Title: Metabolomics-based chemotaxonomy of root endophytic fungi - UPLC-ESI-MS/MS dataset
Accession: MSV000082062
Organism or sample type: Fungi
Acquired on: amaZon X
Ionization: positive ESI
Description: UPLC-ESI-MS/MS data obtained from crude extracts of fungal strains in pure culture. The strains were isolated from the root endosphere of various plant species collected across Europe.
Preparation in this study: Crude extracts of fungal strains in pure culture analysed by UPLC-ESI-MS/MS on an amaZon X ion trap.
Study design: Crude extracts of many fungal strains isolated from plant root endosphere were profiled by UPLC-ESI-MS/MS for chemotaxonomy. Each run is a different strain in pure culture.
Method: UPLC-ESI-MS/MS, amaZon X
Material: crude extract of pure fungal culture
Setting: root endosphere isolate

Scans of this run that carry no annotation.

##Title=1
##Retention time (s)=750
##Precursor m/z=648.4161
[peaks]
328.982 : 9
347.105 : 11
385.070 : 11
441.078 : 48
442.086 : 17
489.245 : 8
591.285 : 33
612.351 : 12
630.387 : 100
631.395 : 66

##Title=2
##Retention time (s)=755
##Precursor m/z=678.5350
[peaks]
420.010 : 52
433.086 : 38
535.281 : 48
538.272 : 80
550.593 : 37
552.279 : 39
553.394 : 51
617.271 : 68
619.294 : 40
659.342 : 100

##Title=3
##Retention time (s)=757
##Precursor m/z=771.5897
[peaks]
489.270 : 39
513.243 : 45
515.147 : 92
599.414 : 49
752.265 : 78
752.513 : 81
753.401 : 100
753.602 : 47
754.329 : 56
755.429 : 52

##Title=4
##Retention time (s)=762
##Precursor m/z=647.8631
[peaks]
292.997 : 20
377.038 : 95
378.076 : 34
384.943 : 24
441.079 : 77
488.229 : 23
566.212 : 28
591.318 : 31
612.351 : 25
630.336 : 100

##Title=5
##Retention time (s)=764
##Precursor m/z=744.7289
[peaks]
308.901 : 20
408.163 : 31
489.098 : 24
491.080 : 17
709.331 : 16
725.550 : 34
726.337 : 40
726.520 : 17
727.383 : 100
728.397 : 22

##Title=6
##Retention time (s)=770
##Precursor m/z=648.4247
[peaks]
328.934 : 20
377.028 : 21
385.049 : 21
441.051 : 100
442.102 : 29
488.209 : 48
591.283 : 71
612.250 : 31
629.261 : 22
630.431 : 26

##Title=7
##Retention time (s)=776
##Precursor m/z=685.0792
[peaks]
282.136 : 6
426.299 : 3
638.496 : 25
639.530 : 11
648.641 : 8
649.616 : 3
666.639 : 100
667.620 : 42
668.592 : 56
669.571 : 20

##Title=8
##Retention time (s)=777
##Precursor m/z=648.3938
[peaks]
292.969 : 57
377.046 : 26
385.018 : 52
441.061 : 100
442.038 : 34
488.215 : 25
591.271 : 40
592.284 : 21
612.395 : 31
613.342 : 31

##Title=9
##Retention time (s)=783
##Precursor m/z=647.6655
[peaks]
346.997 : 37
384.979 : 65
392.166 : 22
441.095 : 100
591.231 : 78
592.293 : 22
593.401 : 22
613.291 : 25
629.508 : 20
630.559 : 21

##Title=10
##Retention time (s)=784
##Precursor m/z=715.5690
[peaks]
434.935 : 48
436.010 : 34
480.224 : 26
633.176 : 27
695.544 : 74
696.436 : 100
697.402 : 40
698.295 : 36
698.554 : 34
699.396 : 27

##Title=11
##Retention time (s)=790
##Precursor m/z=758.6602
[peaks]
468.193 : 4
480.208 : 9
498.143 : 14
499.185 : 5
722.386 : 5
723.431 : 4
740.406 : 100
741.358 : 49
741.575 : 5
742.333 : 6

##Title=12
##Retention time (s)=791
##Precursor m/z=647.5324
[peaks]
347.056 : 36
385.004 : 27
403.032 : 18
441.060 : 100
442.074 : 37
591.223 : 36
592.104 : 18
628.353 : 44
629.467 : 25
630.429 : 74

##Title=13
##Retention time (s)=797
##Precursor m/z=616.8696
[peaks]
272.807 : 5
282.153 : 10
300.137 : 29
318.183 : 5
319.129 : 4
360.148 : 100
361.145 : 21
598.468 : 12
599.472 : 7
600.541 : 3

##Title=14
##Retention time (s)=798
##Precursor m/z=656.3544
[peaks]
253.107 : 23
313.056 : 54
330.057 : 18
344.153 : 100
345.081 : 19
420.112 : 50
422.227 : 25
438.064 : 18
575.051 : 18
638.347 : 18

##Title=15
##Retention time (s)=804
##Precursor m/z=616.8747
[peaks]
254.209 : 20
255.875 : 15
266.147 : 22
319.000 : 16
356.180 : 17
358.308 : 20
360.241 : 100
361.208 : 38
555.115 : 16
598.449 : 17

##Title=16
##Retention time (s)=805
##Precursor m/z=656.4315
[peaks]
255.051 : 69
269.047 : 51
313.047 : 98
344.251 : 100
345.213 : 50
423.311 : 55
589.481 : 84
637.386 : 67
637.650 : 45
639.539 : 57

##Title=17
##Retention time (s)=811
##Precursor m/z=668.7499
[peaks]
283.145 : 100
311.137 : 92
312.102 : 33
557.255 : 29
585.178 : 45
607.299 : 33
649.490 : 88
650.547 : 59
651.257 : 39
652.370 : 49

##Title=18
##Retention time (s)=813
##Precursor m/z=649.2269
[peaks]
292.910 : 100
371.080 : 41
379.111 : 64
451.145 : 29
567.037 : 27
603.557 : 28
604.397 : 33
630.295 : 75
631.418 : 54
647.308 : 50

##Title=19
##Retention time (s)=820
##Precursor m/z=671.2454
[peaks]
335.031 : 23
353.057 : 20
390.960 : 14
427.077 : 15
503.121 : 14
625.228 : 20
651.202 : 24
653.451 : 22
654.445 : 40
669.425 : 100

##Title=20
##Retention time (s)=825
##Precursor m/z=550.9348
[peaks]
267.053 : 4
296.074 : 5
296.306 : 5
298.218 : 100
299.250 : 11
326.232 : 6
473.165 : 11
477.241 : 6
520.873 : 4
533.314 : 5

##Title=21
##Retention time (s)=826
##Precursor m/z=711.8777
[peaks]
429.203 : 26
455.127 : 100
456.164 : 79
469.188 : 27
483.169 : 67
484.232 : 29
541.233 : 35
664.384 : 33
694.200 : 41
695.281 : 39

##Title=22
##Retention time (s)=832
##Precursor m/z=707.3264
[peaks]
269.101 : 17
283.133 : 20
519.226 : 17
623.392 : 28
624.425 : 24
625.365 : 19
626.289 : 100
627.380 : 17
663.308 : 19
705.481 : 22

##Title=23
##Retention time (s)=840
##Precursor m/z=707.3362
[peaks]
567.197 : 72
567.340 : 24
607.233 : 28
623.349 : 44
625.326 : 100
626.206 : 22
644.440 : 31
689.296 : 21
693.229 : 31
705.599 : 99

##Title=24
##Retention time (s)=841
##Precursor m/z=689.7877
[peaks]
229.991 : 62
355.992 : 43
584.148 : 68
642.440 : 100
654.397 : 95
658.397 : 66
670.400 : 59
670.601 : 62
671.319 : 59
671.484 : 44

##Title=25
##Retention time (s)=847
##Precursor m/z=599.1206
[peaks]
407.116 : 18
419.986 : 22
475.270 : 17
476.086 : 100
516.563 : 40
517.238 : 17
518.005 : 91
518.366 : 43
518.858 : 23
582.438 : 16

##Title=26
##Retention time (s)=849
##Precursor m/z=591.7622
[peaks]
215.022 : 100
338.147 : 81
347.022 : 41
392.241 : 82
405.053 : 40
531.897 : 53
546.210 : 42
572.119 : 47
572.993 : 90
574.366 : 94

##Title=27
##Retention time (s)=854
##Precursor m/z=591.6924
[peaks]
265.053 : 100
378.991 : 47
405.178 : 55
408.084 : 82
440.035 : 55
532.272 : 71
558.209 : 99
559.272 : 44
563.209 : 47
572.147 : 63

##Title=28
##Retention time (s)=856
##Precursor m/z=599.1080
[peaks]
228.928 : 100
242.902 : 53
317.053 : 42
324.898 : 98
418.928 : 37
471.209 : 57
478.053 : 80
538.053 : 82
563.428 : 47
580.220 : 66

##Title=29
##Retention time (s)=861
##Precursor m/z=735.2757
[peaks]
385.139 : 22
386.125 : 7
501.221 : 89
502.219 : 34
517.207 : 7
519.183 : 58
520.223 : 19
652.538 : 7
653.332 : 100
654.281 : 36

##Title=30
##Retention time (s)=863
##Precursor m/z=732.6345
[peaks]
385.117 : 30
386.165 : 5
501.206 : 96
502.198 : 14
515.132 : 5
517.263 : 5
519.154 : 54
520.227 : 15
653.297 : 100
654.277 : 15

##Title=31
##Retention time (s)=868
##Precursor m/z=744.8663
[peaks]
607.336 : 15
608.263 : 6
663.393 : 100
664.353 : 44
665.364 : 7

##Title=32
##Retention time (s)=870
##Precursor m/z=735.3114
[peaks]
267.116 : 48
483.251 : 46
502.246 : 61
516.152 : 57
518.991 : 50
632.085 : 43
653.296 : 45
654.008 : 82
654.265 : 100
733.403 : 84

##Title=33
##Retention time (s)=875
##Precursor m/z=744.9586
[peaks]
551.106 : 2
607.303 : 11
608.306 : 4
663.380 : 100
663.781 : 3
664.369 : 49
665.383 : 14
666.376 : 4

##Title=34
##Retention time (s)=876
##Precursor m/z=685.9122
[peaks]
317.022 : 52
412.022 : 48
489.084 : 30
515.231 : 100
529.209 : 30
567.347 : 56
624.991 : 47
641.368 : 86
666.649 : 42
667.525 : 28

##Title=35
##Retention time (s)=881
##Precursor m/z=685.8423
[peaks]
213.178 : 30
265.147 : 35
312.303 : 63
321.116 : 52
399.211 : 28
469.178 : 23
515.266 : 100
602.318 : 82
616.434 : 45
667.433 : 87

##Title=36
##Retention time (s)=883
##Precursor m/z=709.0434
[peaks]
551.200 : 4
552.209 : 3
607.310 : 22
608.271 : 12
609.349 : 5
663.387 : 100
664.373 : 38
665.320 : 8

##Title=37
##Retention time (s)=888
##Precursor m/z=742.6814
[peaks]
607.305 : 17
608.297 : 10
663.391 : 100
664.372 : 36

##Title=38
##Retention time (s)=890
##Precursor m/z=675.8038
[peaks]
197.084 : 77
503.178 : 81
541.111 : 51
543.063 : 56
613.428 : 97
629.303 : 56
640.272 : 75
648.553 : 54
656.727 : 100
658.428 : 50

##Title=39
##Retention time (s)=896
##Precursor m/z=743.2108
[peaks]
515.272 : 2
607.280 : 11
663.367 : 100
664.365 : 31
665.466 : 7

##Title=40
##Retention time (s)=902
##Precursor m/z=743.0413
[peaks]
553.366 : 5
555.240 : 5
607.257 : 34
608.204 : 10
609.259 : 7
663.390 : 100
664.373 : 46
665.289 : 13
695.379 : 5
713.557 : 4

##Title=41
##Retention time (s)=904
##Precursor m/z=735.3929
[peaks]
349.991 : 59
474.120 : 80
478.928 : 57
496.150 : 62
609.398 : 82
654.331 : 53
654.984 : 100
655.263 : 57
665.272 : 84
699.428 : 54

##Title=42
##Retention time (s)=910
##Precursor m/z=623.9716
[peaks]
349.049 : 37
351.429 : 53
367.056 : 100
463.183 : 21
482.261 : 22
529.366 : 39
541.303 : 22
542.201 : 49
546.276 : 60
567.398 : 37

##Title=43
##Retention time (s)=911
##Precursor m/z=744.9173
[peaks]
463.136 : 12
607.276 : 13
641.491 : 10
661.062 : 11
663.359 : 16
663.916 : 12
664.360 : 100
665.267 : 9
667.295 : 16
727.410 : 13

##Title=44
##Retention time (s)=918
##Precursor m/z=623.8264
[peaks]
311.116 : 97
367.084 : 69
381.084 : 30
382.147 : 39
428.147 : 36
501.052 : 19
543.179 : 19
549.116 : 100
563.239 : 17
580.553 : 51

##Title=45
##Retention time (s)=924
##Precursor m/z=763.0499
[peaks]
413.110 : 30
529.214 : 68
530.234 : 38
547.216 : 66
548.187 : 32
680.871 : 16
681.359 : 100
681.992 : 22
682.392 : 50
683.329 : 13

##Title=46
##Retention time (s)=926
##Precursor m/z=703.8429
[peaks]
265.053 : 46
388.835 : 48
388.999 : 40
424.147 : 29
563.349 : 66
569.273 : 100
578.250 : 49
648.522 : 40
659.416 : 33
685.305 : 29

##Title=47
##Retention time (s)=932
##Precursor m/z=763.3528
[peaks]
407.022 : 35
505.084 : 37
529.233 : 100
530.197 : 91
548.356 : 43
681.353 : 65
682.206 : 41
682.493 : 50
744.382 : 65
745.563 : 77

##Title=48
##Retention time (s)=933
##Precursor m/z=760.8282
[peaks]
413.108 : 54
529.230 : 68
543.233 : 21
545.297 : 23
547.262 : 78
548.303 : 25
680.904 : 36
681.090 : 30
681.341 : 100
682.277 : 30

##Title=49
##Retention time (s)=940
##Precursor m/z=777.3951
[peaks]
295.053 : 42
312.210 : 42
345.084 : 48
440.023 : 40
593.241 : 35
679.522 : 34
681.179 : 100
693.397 : 41
730.522 : 43
759.709 : 42

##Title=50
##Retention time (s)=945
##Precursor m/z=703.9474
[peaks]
262.823 : 14
418.964 : 46
419.959 : 18
569.251 : 100
570.185 : 16
621.302 : 14
623.408 : 9
635.432 : 14
692.397 : 11
701.381 : 9

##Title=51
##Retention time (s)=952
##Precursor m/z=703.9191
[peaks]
407.939 : 49
418.896 : 56
458.117 : 37
564.576 : 37
569.215 : 100
569.505 : 82
606.397 : 50
621.296 : 86
622.233 : 42
685.148 : 46

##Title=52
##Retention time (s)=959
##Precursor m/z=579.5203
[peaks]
193.990 : 27
198.865 : 32
231.017 : 30
286.053 : 32
322.998 : 72
424.053 : 48
457.771 : 22
543.303 : 100
577.248 : 61
577.413 : 76

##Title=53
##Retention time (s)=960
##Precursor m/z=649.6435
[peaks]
188.022 : 38
227.042 : 57
255.027 : 47
284.303 : 34
415.897 : 43
484.116 : 36
527.234 : 73
528.306 : 100
603.398 : 45
631.491 : 45

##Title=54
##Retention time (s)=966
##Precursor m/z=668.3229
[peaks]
586.340 : 100
587.330 : 81
587.847 : 3
588.374 : 11
589.370 : 3

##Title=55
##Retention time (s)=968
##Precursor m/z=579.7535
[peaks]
214.959 : 23
226.851 : 100
227.159 : 16
242.989 : 10
469.209 : 35
498.114 : 10
507.373 : 31

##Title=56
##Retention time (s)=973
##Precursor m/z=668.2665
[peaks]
449.898 : 4
454.147 : 3
558.312 : 3
586.270 : 20
586.580 : 6
587.350 : 100
588.375 : 26
589.371 : 4
648.368 : 3
666.335 : 3

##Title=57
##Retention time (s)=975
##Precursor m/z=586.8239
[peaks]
228.959 : 10
334.897 : 5
474.143 : 27
474.994 : 6
475.179 : 12
476.273 : 6
530.262 : 100
531.185 : 34

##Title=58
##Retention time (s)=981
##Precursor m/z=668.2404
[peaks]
412.178 : 31
517.710 : 47
524.397 : 30
531.366 : 26
556.147 : 27
584.459 : 48
587.295 : 100
587.458 : 34
588.377 : 92
651.459 : 27
